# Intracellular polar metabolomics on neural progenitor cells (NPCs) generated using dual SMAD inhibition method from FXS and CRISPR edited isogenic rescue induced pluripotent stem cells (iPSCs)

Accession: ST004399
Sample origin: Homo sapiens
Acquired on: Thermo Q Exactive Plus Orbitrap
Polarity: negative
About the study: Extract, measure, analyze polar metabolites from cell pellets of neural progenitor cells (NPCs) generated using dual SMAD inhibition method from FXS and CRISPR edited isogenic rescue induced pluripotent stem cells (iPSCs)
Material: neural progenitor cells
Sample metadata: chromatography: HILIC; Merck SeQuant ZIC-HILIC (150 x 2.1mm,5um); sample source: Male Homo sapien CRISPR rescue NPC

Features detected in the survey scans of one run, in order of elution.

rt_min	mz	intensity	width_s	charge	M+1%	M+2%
4.98	232.029	9.5e4	26	-	-	-
5.00	155.946	3.4e5	29	-	-	-
5.00	134.052	3.0e5	11	-	-	-
5.00	166.017	2.3e5	164	-	-	-
5.00	156.943	2.2e5	29	-	-	-
5.00	234.921	1.6e5	27	-	-	-
5.00	171.077	1.1e5	10	-	-	-
5.02	173.957	8.0e5	30	-	-	-
5.02	292.892	6.5e5	24	-	-	-
5.02	174.954	5.8e5	30	-	-	-
5.02	250.039	5.8e5	19	1	14	9
5.02	222.044	1.8e5	14	-	-	-
5.02	132.037	1.7e5	80	-	-	-
5.02	170.081	1.6e5	17	-	-	-
5.02	137.940	1.5e5	24	-	-	-
5.02	293.891	1.4e5	26	-	-	-
5.02	94.992	1.1e5	7	-	-	-
5.02	165.055	9.6e4	7	-	-	-
5.05	170.996	5.4e5	44	-	-	-
5.05	233.924	2.6e5	27	-	-	-
5.05	205.159	1.5e5	80	-	-	-
5.05	140.071	1.4e5	67	-	-	-
5.07	199.037	8.9e5	17	-	-	-
5.07	89.020	3.0e5	11	-	-	-
5.07	191.049	1.4e5	14	-	-	-
5.07	179.034	1.4e5	48	-	-	-
5.07	412.005	1.4e5	13	-	-	-
5.07	94.040	1.3e5	7	-	-	-
5.07	210.931	1.2e5	17	-	-	-
5.07	311.902	1.2e5	21	-	-	-
5.07	195.905	1.2e5	23	-	-	-
5.07	174.961	1.1e5	29	-	-	-
5.07	272.884	9.9e4	31	-	-	-
5.09	122.060	2.1e5	65	-	-	-
5.09	194.939	1.9e5	31	-	-	-
5.09	96.044	1.5e5	113	-	-	-
5.09	334.027	1.3e5	13	-	-	-
5.09	163.049	1.1e5	16	-	-	-
5.09	294.889	9.1e4	27	-	-	-
5.12	129.018	7.5e5	94	-	-	-
5.12	116.034	7.2e5	20	-	-	-
5.12	96.976	6.0e5	54	-	-	-
5.12	135.030	4.6e5	26	-	-	-
5.12	310.903	3.9e5	26	-	-	-
5.12	201.078	3.7e5	7	-	-	-
5.12	158.046	3.7e5	19	-	-	-
5.12	162.022	3.4e5	13	-	-	-
5.12	119.060	3.4e5	9	-	-	-
5.12	158.071	3.3e5	17	-	-	-
5.12	138.030	2.7e5	7	-	-	-
5.12	152.046	2.5e5	19	-	-	-
5.12	203.093	2.3e5	9	-	-	-
5.12	178.061	2.3e5	21	-	-	-
5.12	203.057	2.0e5	7	-	-	-
5.12	188.093	1.8e5	7	-	-	-
5.12	162.030	1.7e5	36	-	-	-
5.12	182.046	1.7e5	7	-	-	-
5.12	215.093	1.5e5	11	-	-	-
5.12	117.045	1.5e5	9	-	-	-
5.12	167.057	1.4e5	56	-	-	-
5.12	370.869	1.2e5	24	-	-	-
5.12	205.050	1.2e5	37	-	-	-
5.12	406.903	1.1e5	50	-	-	-
5.12	134.972	1.0e5	13	-	-	-
5.12	254.104	9.8e4	13	-	-	-
5.12	336.899	9.8e4	34	-	-	-
5.12	238.085	9.5e4	7	-	-	-
5.12	294.111	9.2e4	4	-	-	-
5.12	219.088	9.0e4	6	-	-	-
5.12	335.989	8.8e4	13	-	-	-
5.12	270.976	5.3e5	11	-	-	-
5.12	287.990	1.1e5	9	-	-	-
5.14	124.050	1.0e6	10	-	-	-
5.14	82.040	9.1e5	24	-	-	-
5.14	107.024	8.9e5	11	-	-	-
5.14	108.019	8.2e5	11	-	-	-
5.14	110.035	8.2e5	11	-	-	-
5.14	99.019	7.7e5	19	-	-	-
5.14	172.062	6.9e5	10	-	-	-
5.14	116.024	4.4e5	10	-	-	-
5.14	76.003	4.4e5	9	-	-	-
5.14	123.019	3.7e5	17	-	-	-
5.14	188.057	3.6e5	17	-	-	-
5.14	134.071	3.5e5	20	-	-	-
5.14	288.986	3.1e5	10	-	-	-
5.14	134.041	3.0e5	9	-	-	-
5.14	120.019	2.9e5	7	-	-	-
5.14	191.057	2.9e5	17	-	-	-
5.14	132.019	2.8e5	10	-	-	-
5.14	251.071	2.7e5	12	1	19	-
5.14	147.030	2.7e5	9	-	-	-
5.14	107.037	2.5e5	7	-	-	-
5.14	162.078	2.3e5	19	-	-	-
5.14	226.083	1.9e5	14	-	-	-
5.14	97.003	1.7e5	7	-	-	-
5.14	176.082	1.6e5	7	-	-	-
5.14	180.077	1.6e5	7	-	-	-
5.14	153.030	1.6e5	74	-	-	-
5.14	217.073	1.5e5	9	-	-	-
5.14	93.045	1.3e5	30	-	-	-
